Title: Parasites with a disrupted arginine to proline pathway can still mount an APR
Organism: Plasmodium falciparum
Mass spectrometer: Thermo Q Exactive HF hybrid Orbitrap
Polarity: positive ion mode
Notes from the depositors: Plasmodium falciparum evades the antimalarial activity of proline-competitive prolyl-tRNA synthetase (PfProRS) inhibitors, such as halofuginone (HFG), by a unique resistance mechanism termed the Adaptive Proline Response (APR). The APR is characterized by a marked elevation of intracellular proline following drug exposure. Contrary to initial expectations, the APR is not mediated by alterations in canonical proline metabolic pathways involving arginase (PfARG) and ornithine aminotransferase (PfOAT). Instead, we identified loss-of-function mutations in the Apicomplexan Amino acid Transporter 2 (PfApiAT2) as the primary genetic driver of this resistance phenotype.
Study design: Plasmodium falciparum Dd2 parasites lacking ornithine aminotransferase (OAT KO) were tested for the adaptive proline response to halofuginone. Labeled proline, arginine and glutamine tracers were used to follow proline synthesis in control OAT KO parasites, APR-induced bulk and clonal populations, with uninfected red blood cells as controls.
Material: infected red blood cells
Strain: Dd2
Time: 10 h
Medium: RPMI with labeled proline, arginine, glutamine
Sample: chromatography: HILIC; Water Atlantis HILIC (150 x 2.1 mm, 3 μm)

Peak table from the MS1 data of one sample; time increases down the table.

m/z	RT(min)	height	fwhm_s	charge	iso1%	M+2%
118.123	0.66	1.4e6	4	-	-	-
173.201	0.66	7.5e5	8	-	-	-
199.188	0.66	5.2e5	2	-	-	-
75.100	0.67	1.8e6	3	-	-	-
100.112	0.70	1.3e6	1	-	-	-
199.188	0.70	5.2e5	3	1	7	-
146.154	0.70	5.4e5	1	-	-	-
100.112	0.71	1.3e6	2	-	-	-
146.154	0.71	5.8e5	3	-	-	-
158.027	0.73	1.4e6	5	-	-	-
141.000	0.73	5.4e5	3	-	-	-
169.170	0.73	5.2e5	2	-	-	-
100.076	0.74	2.9e6	1	-	-	-
100.075	0.75	3.1e6	1	-	-	-
118.123	0.76	1.4e6	4	-	-	-
171.185	0.76	1.2e6	3	-	-	-
100.112	0.76	1.3e6	8	-	-	-
279.092	0.77	5.6e5	4	-	-	-
146.154	0.77	5.3e5	4	-	-	-
169.170	0.77	5.0e5	14	-	-	-
201.232	0.77	3.4e6	5	-	-	-
186.221	0.77	1.3e6	3	-	-	-
171.185	0.77	1.2e6	1	-	-	-
199.188	0.77	5.1e5	4	-	-	-
125.090	0.77	4.7e5	8	1	6	-
145.170	0.78	9.0e5	7	-	-	-
118.065	0.79	5.2e5	4	-	-	-
118.123	0.80	1.1e6	1	-	-	-
171.185	0.81	1.2e6	2	-	-	-
158.027	0.82	1.1e6	3	-	-	-
171.185	0.83	1.2e6	2	-	-	-
196.169	0.83	3.1e6	4	-	-	-
201.232	0.83	3.1e6	5	-	-	-
128.143	0.83	1.5e6	4	-	-	-
173.201	0.83	5.3e5	3	-	-	-
144.982	0.83	3.9e5	28	-	-	-
125.090	0.85	6.0e5	6	-	-	-
146.154	0.85	4.9e5	3	-	-	-
100.075	0.85	2.9e6	5	-	-	-
158.027	0.86	1.3e6	1	-	-	-
141.000	0.86	4.6e5	4	-	-	-
173.201	0.86	5.0e5	2	-	-	-
118.065	0.86	4.7e5	1	-	-	-
103.131	0.87	2.0e6	3	-	-	-
118.123	0.88	9.2e5	1	-	-	-
100.075	0.89	2.9e6	2	-	-	-
100.112	0.89	9.6e5	3	-	-	-
158.027	0.90	1.1e6	3	-	-	-
100.075	0.91	3.0e6	3	-	-	-
118.065	0.91	5.2e5	3	-	-	-
141.000	0.91	4.1e5	2	-	-	-
173.201	0.92	4.5e5	4	-	-	-
146.154	0.92	4.0e5	1	-	-	-
118.065	0.93	5.0e5	1	-	-	-
158.027	0.94	1.1e6	2	-	-	-
128.143	0.94	1.2e6	1	-	-	-
128.143	0.96	1.3e6	7	-	-	-
118.123	0.96	8.4e5	4	-	-	-
118.065	0.96	4.7e5	1	-	-	-
153.077	0.96	4.1e5	31	-	-	-
216.085	0.96	7.4e5	17	-	-	-
141.000	0.96	4.8e5	3	-	-	-
118.065	0.97	4.8e5	1	-	-	-
173.201	0.97	4.4e5	3	-	-	-
145.170	0.98	5.5e5	1	-	-	-
199.188	0.98	5.0e5	3	1	9	-
125.091	0.98	6.5e5	1	-	-	-
141.000	0.99	3.8e5	3	-	-	-
118.065	0.99	4.8e5	2	-	-	-
196.169	0.99	3.2e6	7	-	-	-
202.236	0.99	3.7e5	5	-	-	-
118.065	1.02	5.0e5	2	-	-	-
100.075	1.02	2.9e6	3	-	-	-
153.077	1.03	4.2e5	4	-	-	-
196.169	1.04	3.2e6	2	-	-	-
146.154	1.04	3.9e5	21	-	-	-
158.027	1.05	1.1e6	2	-	-	-
194.154	1.06	3.7e5	3	-	-	-
171.185	1.06	1.0e6	2	-	-	-
75.100	1.06	8.0e5	4	1	2	-
201.232	1.08	2.7e6	3	1	1	-
141.000	1.09	4.2e5	3	-	-	-
100.075	1.09	2.9e6	3	-	-	-
196.169	1.10	3.3e6	3	-	-	-
171.185	1.10	1.0e6	3	-	-	-
125.090	1.10	9.0e5	4	-	-	-
100.112	1.10	7.6e5	2	-	-	-
158.027	1.10	1.2e6	3	1	8	-
118.065	1.10	5.2e5	9	-	-	-
100.075	1.12	3.1e6	4	-	-	-
118.123	1.12	6.1e5	5	-	-	-
194.154	1.12	3.8e5	6	-	-	-
100.112	1.13	7.1e5	3	-	-	-
341.102	1.13	4.0e5	10	-	-	-
201.232	1.13	2.5e6	3	-	-	-
272.969	1.13	6.2e5	8	-	-	-
153.077	1.13	5.1e5	2	-	-	-
196.169	1.14	3.3e6	2	1	1	-
250.987	1.14	2.1e6	10	-	-	-
103.131	1.14	1.2e6	3	-	-	-
269.034	1.14	6.2e5	20	1	3	-
324.076	1.14	4.3e5	7	-	-	-
158.027	1.15	1.1e6	1	-	-	-
141.000	1.15	4.1e5	1	-	-	-
100.075	1.16	3.1e6	1	-	-	-
100.075	1.17	2.9e6	1	-	-	-
171.185	1.17	1.1e6	3	-	-	-
421.024	1.17	9.7e5	8	1	19	34
153.077	1.17	4.8e5	3	-	-	-
100.075	1.19	3.0e6	2	-	-	-
355.062	1.20	1.4e6	9	1	18	5
128.143	1.20	1.2e6	6	-	-	-
186.221	1.20	1.1e6	6	-	-	-
171.185	1.20	1.1e6	2	-	-	-
100.112	1.20	6.8e5	2	-	-	-
75.100	1.20	5.4e5	2	-	-	-
118.123	1.20	4.8e5	4	-	-	-
202.236	1.20	4.0e5	13	-	-	-
118.065	1.20	5.0e5	3	-	-	-
75.100	1.20	5.6e5	1	-	-	-
196.169	1.21	3.3e6	1	-	-	-
194.154	1.21	4.1e5	8	-	-	-
196.169	1.23	3.5e6	1	-	-	-
201.232	1.23	2.5e6	1	-	-	-
171.185	1.23	9.9e5	1	-	-	-
103.131	1.23	9.7e5	2	-	-	-
100.112	1.23	6.4e5	3	-	-	-
128.143	1.24	1.1e6	3	-	-	-
100.075	1.25	3.0e6	2	-	-	-
125.090	1.25	1.1e6	3	-	-	-
158.027	1.25	1.0e6	1	-	-	-
186.221	1.25	9.8e5	2	-	-	-
216.085	1.26	6.4e5	14	-	-	-
118.065	1.26	5.2e5	3	-	-	-
118.123	1.28	3.8e5	3	-	-	-
196.169	1.28	3.5e6	3	-	-	-
153.077	1.28	5.4e5	6	-	-	-
103.131	1.29	8.4e5	2	-	-	-
100.075	1.30	3.2e6	2	-	-	-
201.232	1.30	2.3e6	4	1	13	-
158.027	1.31	1.2e6	2	-	-	-
118.065	1.31	5.2e5	4	-	-	-
128.143	1.32	1.0e6	9	-	-	-
199.188	1.32	5.8e5	4	-	-	-
103.131	1.33	7.5e5	2	1	3	-
196.169	1.33	3.5e6	3	-	-	-
100.075	1.33	3.3e6	2	-	-	-
194.154	1.34	4.0e5	4	-	-	-
144.982	1.34	3.9e5	7	-	-	-
158.027	1.35	1.1e6	2	-	-	-
100.112	1.35	4.6e5	13	-	-	-
100.075	1.36	3.2e6	1	-	-	-
265.003	1.36	9.4e5	7	-	-	-
153.077	1.36	6.2e5	4	-	-	-
100.076	1.37	3.0e6	2	-	-	-
100.075	1.38	3.4e6	3	-	-	-
141.000	1.38	4.4e5	13	-	-	-
118.065	1.39	4.5e5	2	-	-	-
265.003	1.39	3.1e6	3	1	3	-
241.003	1.39	3.7e5	3	-	-	-
158.027	1.40	1.2e6	2	-	-	-
216.085	1.40	7.1e5	14	-	-	-
118.065	1.40	5.7e5	3	-	-	-
100.075	1.42	3.3e6	2	-	-	-
153.077	1.42	6.7e5	4	-	-	-
194.154	1.42	4.1e5	4	-	-	-
201.232	1.43	1.5e6	3	-	-	-
186.221	1.43	1.1e6	12	-	-	-
103.131	1.43	4.7e5	2	-	-	-
100.075	1.44	3.4e6	2	-	-	-
118.065	1.44	5.1e5	2	-	-	-
195.087	1.45	2.0e6	50	-	-	-
153.077	1.45	6.9e5	5	-	-	-
197.173	1.45	4.5e5	1	-	-	-
128.143	1.46	5.6e5	11	-	-	-
158.027	1.48	1.1e6	3	-	-	-
141.000	1.48	4.2e5	3	-	-	-
201.232	1.49	1.3e6	1	-	-	-
100.075	1.49	3.5e6	5	-	-	-
186.221	1.49	1.1e6	3	-	-	-
199.188	1.49	6.9e5	11	1	7	-
194.154	1.49	4.2e5	7	-	-	-
100.075	1.50	3.6e6	1	-	-	-
118.065	1.50	5.3e5	3	-	-	-
158.027	1.50	1.1e6	1	-	-	-
197.173	1.51	5.2e5	2	1	8	-
158.027	1.52	1.1e6	2	-	-	-
153.077	1.54	7.0e5	2	-	-	-
100.075	1.55	3.1e6	2	-	-	-
141.000	1.55	4.1e5	6	-	-	-
186.221	1.56	1.1e6	3	-	-	-
201.232	1.56	1.0e6	6	-	-	-
153.077	1.56	6.8e5	1	1	8	-
125.090	1.56	1.5e6	2	-	-	-
186.221	1.57	1.1e6	5	-	-	-
100.075	1.61	2.8e6	1	-	-	-
199.189	1.61	5.1e5	2	1	7	-
74.096	1.62	2.0e6	3	-	-	-
216.085	1.62	6.2e5	2	-	-	-
196.169	1.62	3.6e6	4	-	-	-
